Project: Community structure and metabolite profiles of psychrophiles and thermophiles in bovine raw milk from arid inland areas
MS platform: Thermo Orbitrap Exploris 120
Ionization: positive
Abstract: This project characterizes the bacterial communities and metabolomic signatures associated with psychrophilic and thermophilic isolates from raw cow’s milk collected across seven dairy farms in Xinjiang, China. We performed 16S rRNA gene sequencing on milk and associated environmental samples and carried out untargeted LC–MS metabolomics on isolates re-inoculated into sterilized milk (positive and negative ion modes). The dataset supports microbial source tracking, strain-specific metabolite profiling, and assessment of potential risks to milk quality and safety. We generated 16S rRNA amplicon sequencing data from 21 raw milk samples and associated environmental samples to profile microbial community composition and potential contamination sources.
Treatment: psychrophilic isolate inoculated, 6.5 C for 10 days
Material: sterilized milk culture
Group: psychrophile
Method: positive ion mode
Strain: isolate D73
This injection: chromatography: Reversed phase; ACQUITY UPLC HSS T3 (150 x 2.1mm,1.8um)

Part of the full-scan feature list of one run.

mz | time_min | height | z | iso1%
685.4778 | 5.86 | 4.4e4 | - | -
744.5421 | 5.86 | 3.2e5 | 1 | 53
458.2544 | 5.86 | 2.8e5 | - | -
473.2651 | 5.86 | 1.7e5 | 1 | 31
256.5829 | 5.86 | 1.4e5 | - | -
330.9293 | 5.86 | 1.3e5 | - | -
236.5685 | 5.86 | 1.1e5 | 2 | 42
531.2747 | 5.86 | 9.7e4 | - | -
390.3587 | 5.86 | 8.7e4 | - | -
488.3013 | 5.86 | 8.5e4 | - | -
144.0657 | 5.86 | 7.3e4 | - | -
334.1140 | 5.86 | 5.3e4 | - | -
835.6677 | 5.86 | 5.3e4 | - | -
337.2362 | 5.86 | 4.9e4 | - | -
340.2501 | 5.86 | 4.7e4 | - | -
201.9727 | 5.86 | 4.6e4 | - | -
455.1674 | 5.87 | 1.0e5 | - | -
439.3904 | 5.87 | 7.7e4 | - | -
491.3358 | 5.87 | 5.3e4 | - | -
100.5129 | 5.87 | 8.6e4 | - | -
129.0660 | 5.87 | 4.6e4 | - | -
558.3655 | 5.88 | 1.6e5 | 1 | 39
580.3480 | 5.88 | 1.4e5 | 1 | 39
383.6154 | 5.88 | 1.4e5 | 3 | 94
352.3194 | 5.88 | 1.0e5 | - | -
453.3365 | 5.88 | 6.6e4 | - | -
281.2955 | 5.88 | 1.5e5 | - | -
396.3454 | 5.88 | 1.4e5 | - | -
412.3794 | 5.88 | 1.4e5 | - | -
422.3124 | 5.88 | 7.4e4 | - | -
331.2637 | 5.88 | 6.8e4 | - | -
546.4887 | 5.88 | 5.0e4 | - | -
354.9327 | 5.89 | 1.2e5 | - | -
418.3898 | 5.89 | 9.6e4 | - | -
244.1911 | 5.89 | 5.8e4 | - | -
571.4605 | 5.89 | 5.8e4 | - | -
109.1013 | 5.89 | 4.7e4 | - | -
217.1226 | 5.89 | 4.5e4 | - | -
383.3035 | 5.89 | 1.8e5 | 2 | 52
292.2273 | 5.89 | 1.1e5 | - | -
700.5154 | 5.89 | 9.3e4 | 1 | 67
295.1908 | 5.89 | 8.5e4 | - | -
319.1951 | 5.89 | 7.5e4 | - | -
423.1995 | 5.89 | 5.9e4 | - | -
415.3176 | 5.89 | 5.6e4 | - | -
430.3533 | 5.89 | 5.0e4 | - | -
126.0551 | 5.89 | 5.0e4 | - | -
837.6211 | 5.90 | 1.8e5 | 1 | 56
315.1210 | 5.90 | 8.6e4 | - | -
400.3792 | 5.90 | 6.8e4 | - | -
128.0708 | 5.90 | 5.1e4 | - | -
330.2503 | 5.90 | 4.3e4 | - | -
395.1684 | 5.90 | 7.6e4 | - | -
239.2010 | 5.90 | 6.3e4 | - | -
409.3439 | 5.90 | 5.4e4 | - | -
859.6028 | 5.90 | 5.1e4 | - | -
155.9750 | 5.90 | 4.9e4 | - | -
221.1903 | 5.90 | 4.6e4 | - | -
301.1651 | 5.91 | 2.2e5 | - | -
687.4973 | 5.91 | 5.6e4 | - | -
175.1484 | 5.91 | 4.6e4 | - | -
318.1916 | 5.91 | 4.3e5 | - | -
252.1235 | 5.91 | 2.2e5 | 1 | 21
717.3062 | 5.91 | 1.8e5 | 1 | 53
331.3044 | 5.91 | 5.6e4 | - | -
757.5577 | 5.91 | 5.0e4 | - | -
113.0598 | 5.92 | 2.6e5 | - | -
663.2594 | 5.92 | 9.3e4 | 1 | 61
311.1838 | 5.92 | 8.9e4 | - | -
477.3671 | 5.92 | 4.8e4 | - | -
231.1244 | 5.92 | 4.6e4 | - | -
114.0167 | 5.92 | 4.6e4 | - | -
370.3322 | 5.92 | 5.4e4 | - | -
290.2848 | 5.92 | 4.9e4 | - | -
437.3745 | 5.92 | 4.4e4 | - | -
333.2053 | 5.92 | 4.4e4 | - | -
251.2010 | 5.93 | 5.1e4 | - | -
290.2097 | 5.93 | 3.6e5 | 1 | 17
268.2276 | 5.93 | 3.1e5 | 1 | 16
253.1439 | 5.93 | 1.8e5 | - | -
251.1646 | 5.93 | 1.3e5 | - | -
406.3297 | 5.94 | 2.4e5 | - | -
183.1746 | 5.94 | 4.7e4 | - | -
592.4208 | 5.94 | 4.4e4 | - | -
751.6204 | 5.94 | 3.1e5 | 1 | 57
572.2459 | 5.94 | 1.0e5 | - | -
104.1071 | 5.94 | 5.4e4 | - | -
140.0683 | 5.95 | 1.6e5 | - | -
577.2014 | 5.95 | 1.5e5 | 1 | 33
431.3252 | 5.95 | 8.9e4 | - | -
328.3217 | 5.95 | 3.3e5 | 1 | 28
600.2773 | 5.95 | 7.9e4 | - | -
288.2539 | 5.96 | 2.1e5 | - | -
834.5222 | 5.96 | 5.9e4 | - | -
711.3092 | 5.96 | 5.8e4 | - | -
740.5218 | 5.96 | 5.1e4 | - | -
394.1351 | 5.96 | 4.8e4 | - | -
358.3323 | 5.96 | 3.8e5 | 1 | 18
389.2331 | 5.96 | 3.1e5 | 1 | 30
209.1904 | 5.96 | 2.7e5 | - | -
411.2153 | 5.96 | 1.9e5 | 1 | 24
688.2335 | 5.96 | 1.2e5 | 1 | 45
191.1798 | 5.96 | 1.1e5 | - | -
340.3217 | 5.96 | 7.7e4 | - | -
172.1699 | 5.96 | 6.1e4 | - | -
354.2628 | 5.96 | 5.3e4 | - | -
356.3531 | 5.96 | 4.1e5 | 1 | 30
119.0858 | 5.96 | 1.4e5 | - | -
250.2171 | 5.96 | 6.6e4 | - | -
129.1024 | 5.96 | 4.3e4 | - | -
661.2443 | 5.97 | 4.6e5 | 1 | 51
135.0807 | 5.97 | 8.8e4 | - | -
397.2016 | 5.97 | 8.5e4 | - | -
295.1181 | 5.97 | 6.9e4 | - | -
400.3792 | 5.97 | 6.8e4 | - | -
846.4444 | 5.97 | 6.8e4 | - | -
454.1719 | 5.97 | 5.9e4 | - | -
462.2765 | 5.97 | 5.1e4 | - | -
421.2570 | 5.97 | 4.8e4 | - | -
314.3060 | 5.97 | 4.7e5 | 1 | 18
449.2519 | 5.97 | 1.6e5 | 1 | 27
191.1434 | 5.97 | 1.4e5 | - | -
328.3580 | 5.97 | 1.4e5 | - | -
281.1388 | 5.97 | 1.3e5 | - | -
223.1697 | 5.97 | 6.0e4 | - | -
323.2423 | 5.97 | 4.5e4 | - | -
248.1706 | 5.97 | 4.4e4 | - | -
153.1276 | 5.97 | 4.4e4 | - | -
203.0707 | 5.98 | 9.4e4 | - | -
284.3317 | 5.98 | 6.1e4 | - | -
715.2907 | 5.98 | 2.6e5 | 1 | 54
234.1624 | 5.98 | 2.1e5 | - | -
186.1855 | 5.98 | 1.5e5 | - | -
633.2132 | 5.98 | 1.1e5 | 1 | 36
352.3215 | 5.98 | 8.1e4 | - | -
419.1862 | 5.98 | 7.0e4 | - | -
510.3085 | 5.98 | 6.5e4 | - | -
405.1705 | 5.98 | 6.1e4 | - | -
410.3252 | 5.99 | 1.0e5 | - | -
290.2848 | 5.99 | 7.6e4 | - | -
243.1132 | 5.99 | 6.1e4 | - | -
105.0337 | 5.99 | 5.6e4 | - | -
318.2411 | 5.99 | 5.2e4 | - | -
388.3430 | 5.99 | 1.5e5 | 1 | 27
236.1593 | 5.99 | 6.1e4 | - | -
407.3326 | 5.99 | 5.9e4 | - | -
225.1320 | 5.99 | 4.4e4 | - | -
235.1333 | 6.00 | 2.4e5 | - | -
257.1153 | 6.00 | 1.6e5 | - | -
398.3269 | 6.00 | 1.2e5 | 2 | 56
300.3266 | 6.00 | 1.2e5 | - | -
180.1387 | 6.00 | 5.3e4 | - | -
426.3222 | 6.00 | 2.9e5 | 2 | 49
448.3353 | 6.00 | 1.9e5 | 2 | 71
285.2043 | 6.00 | 9.7e4 | - | -
278.2483 | 6.00 | 8.7e4 | - | -
855.5005 | 6.00 | 8.1e4 | - | -
282.3161 | 6.00 | 5.9e4 | - | -
372.3111 | 6.00 | 5.3e4 | - | -
167.1069 | 6.00 | 4.8e4 | - | -
210.1856 | 6.00 | 4.4e4 | - | -
197.1540 | 6.01 | 9.7e4 | - | -
269.1654 | 6.01 | 6.1e4 | - | -
183.1746 | 6.01 | 5.2e4 | - | -
795.6470 | 6.01 | 5.1e4 | - | -
292.2258 | 6.01 | 4.7e4 | - | -
402.3587 | 6.01 | 2.2e5 | 1 | 21
219.1747 | 6.01 | 1.4e5 | - | -
344.2802 | 6.01 | 1.3e5 | - | -
334.3111 | 6.01 | 8.7e4 | - | -
313.2376 | 6.01 | 4.9e4 | - | -
270.2433 | 6.01 | 4.8e4 | - | -
312.3267 | 6.02 | 1.8e5 | 1 | 23
355.0706 | 6.02 | 1.1e5 | - | -
327.2283 | 6.02 | 9.5e4 | - | -
300.2902 | 6.02 | 9.1e4 | - | -
817.6516 | 6.02 | 4.7e4 | - | -
320.2586 | 6.02 | 7.5e4 | - | -
647.3902 | 6.02 | 7.0e4 | - | -
625.4087 | 6.02 | 6.7e4 | - | -
314.3424 | 6.02 | 6.5e4 | - | -
584.4734 | 6.02 | 4.5e4 | - | -
321.2417 | 6.02 | 4.3e4 | - | -
258.2795 | 6.03 | 1.0e5 | - | -
319.2267 | 6.03 | 5.8e4 | - | -
301.2167 | 6.03 | 5.1e4 | - | -
307.2254 | 6.03 | 4.9e4 | - | -
431.3515 | 6.03 | 4.4e4 | - | -
268.3003 | 6.03 | 1.0e5 | - | -
408.3530 | 6.03 | 5.5e4 | - | -
401.3456 | 6.03 | 5.4e4 | - | -
408.3316 | 6.03 | 5.4e4 | - | -
143.0341 | 6.03 | 4.9e4 | - | -
202.1806 | 6.03 | 4.3e4 | - | -
432.2389 | 6.04 | 2.1e5 | 1 | 28
129.1276 | 6.04 | 1.7e5 | - | -
369.2628 | 6.04 | 4.6e4 | - | -
341.1577 | 6.04 | 4.6e4 | - | -
594.3634 | 6.04 | 3.2e5 | 1 | 35
572.3816 | 6.04 | 2.4e5 | 1 | 42
